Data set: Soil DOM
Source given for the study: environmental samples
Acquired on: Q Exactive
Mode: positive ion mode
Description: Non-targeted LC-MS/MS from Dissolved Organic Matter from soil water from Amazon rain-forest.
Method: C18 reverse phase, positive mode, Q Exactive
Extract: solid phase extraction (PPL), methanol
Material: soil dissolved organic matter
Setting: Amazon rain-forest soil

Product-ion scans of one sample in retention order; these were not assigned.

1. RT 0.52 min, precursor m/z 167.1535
84.9594 | 100; 102.9697 | 27; 120.9802 | 14; 143.9961 | 7; 167.1535 | 67

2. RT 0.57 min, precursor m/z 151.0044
82.0135 | 11; 86.9923 | 10; 100.0238 | 49; 105.0028 | 28; 106.9757 | 8; 110.0081 | 11; 115.9810 | 5; 118.0343 | 12; 118.9833 | 8; 123.0133 | 4; 127.9886 | 4; 128.0186 | 100; 146.0291 | 13

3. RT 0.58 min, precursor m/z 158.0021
78.9968 | 10; 97.0072 | 44; 106.9914 | 53; 111.9678 | 7; 125.0019 | 100

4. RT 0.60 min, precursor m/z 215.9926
132.9018 | 15; 143.0307 | 6; 151.9370 | 23; 157.0254 | 91; 174.8699 | 26; 192.9768 | 100; 192.9922 | 14; 198.0234 | 9; 210.9871 | 20

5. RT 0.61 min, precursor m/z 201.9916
78.9969 | 15; 97.0072 | 85; 120.0231 | 32; 130.0073 | 70; 143.0307 | 18; 148.0178 | 100

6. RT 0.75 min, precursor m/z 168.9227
90.9473 | 6; 109.0644 | 4; 113.9632 | 24; 127.9788 | 9; 128.0187 | 14; 131.9736 | 14; 145.9888 | 9; 146.0293 | 6; 154.9067 | 100; 168.9224 | 39

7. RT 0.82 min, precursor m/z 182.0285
116.9657 | 19; 130.9814 | 14; 144.9968 | 8; 153.9073 | 17; 156.9969 | 6; 159.0125 | 100; 168.8944 | 20

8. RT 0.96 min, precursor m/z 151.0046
89.0594 | 100; 100.0238 | 6; 106.9757 | 4; 128.0187 | 12

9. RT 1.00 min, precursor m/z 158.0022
78.9968 | 10; 97.0071 | 47; 106.9914 | 54; 125.0019 | 100

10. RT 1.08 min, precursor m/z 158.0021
78.9968 | 11; 97.0072 | 44; 106.9914 | 50; 125.0019 | 100

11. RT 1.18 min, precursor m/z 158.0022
78.9968 | 10; 97.0071 | 44; 106.9914 | 51; 125.0019 | 100

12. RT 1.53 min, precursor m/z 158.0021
78.9968 | 9; 97.0072 | 45; 106.9914 | 53; 125.0019 | 100

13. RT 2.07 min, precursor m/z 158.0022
78.9969 | 11; 97.0072 | 47; 106.9915 | 54; 125.0020 | 100

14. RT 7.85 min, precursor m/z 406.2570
174.1270 | 100; 175.1305 | 78; 348.2522 | 5; 371.1464 | 5; 389.1927 | 10; 406.2571 | 14

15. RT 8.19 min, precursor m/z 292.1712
100.0754 | 10; 156.1377 | 100; 292.1716 | 12

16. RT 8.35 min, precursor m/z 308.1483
116.0523 | 40; 172.1146 | 32; 204.0864 | 2; 308.1482 | 100

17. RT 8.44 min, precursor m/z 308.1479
116.0523 | 41; 172.1146 | 28; 204.0859 | 2; 308.1483 | 100

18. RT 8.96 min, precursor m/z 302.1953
97.1009 | 5; 116.0523 | 19; 172.1144 | 17; 206.1022 | 22; 302.1954 | 100

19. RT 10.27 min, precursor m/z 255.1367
130.1584 | 100; 156.1377 | 11

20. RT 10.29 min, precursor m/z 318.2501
224.1143 | 4; 277.2236 | 100

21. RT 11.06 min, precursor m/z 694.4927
327.0744 | 14; 383.1391 | 31; 439.2011 | 59; 495.2638 | 100; 551.3251 | 50; 607.3887 | 57; 663.4509 | 36

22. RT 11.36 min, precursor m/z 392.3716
87.0438 | 100; 89.0595 | 48; 151.0957 | 24; 174.1280 | 11

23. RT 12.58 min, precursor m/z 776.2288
91.0570 | 91; 114.0729 | 6; 149.0442 | 14; 167.0547 | 29; 223.0629 | 31; 225.0421 | 33; 227.0212 | 7; 239.0938 | 6; 268.9769 | 16; 281.0493 | 10; 283.0291 | 8; 285.0081 | 68; 297.0805 | 8; 299.0600 | 100; 303.0182 | 11; 342.9955 | 8; 344.9746 | 7; 355.0686 | 98; 359.0269 | 63; 371.0996 | 30; 373.0788 | 13; 429.0862 | 22

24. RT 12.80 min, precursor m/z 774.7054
210.1845 | 100; 227.2113 | 23; 437.3715 | 10; 547.5173 | 11

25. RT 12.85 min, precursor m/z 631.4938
306.1233 | 4; 362.1868 | 20; 418.2492 | 47; 474.3119 | 100; 530.3748 | 55; 586.4357 | 56

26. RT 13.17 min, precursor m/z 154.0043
80.9948 | 4; 89.0017 | 47; 89.9622 | 7; 90.0003 | 64; 95.0600 | 6; 98.0068 | 17; 99.0054 | 36; 101.0106 | 100; 110.0160 | 16; 112.9659 | 32; 112.9781 | 16; 113.0162 | 32; 117.9588 | 21; 119.9564 | 26; 130.9665 | 5; 130.9767 | 14; 130.9885 | 27; 135.9695 | 5; 137.9667 | 10; 140.9749 | 6; 142.9719 | 6; 148.9765 | 8
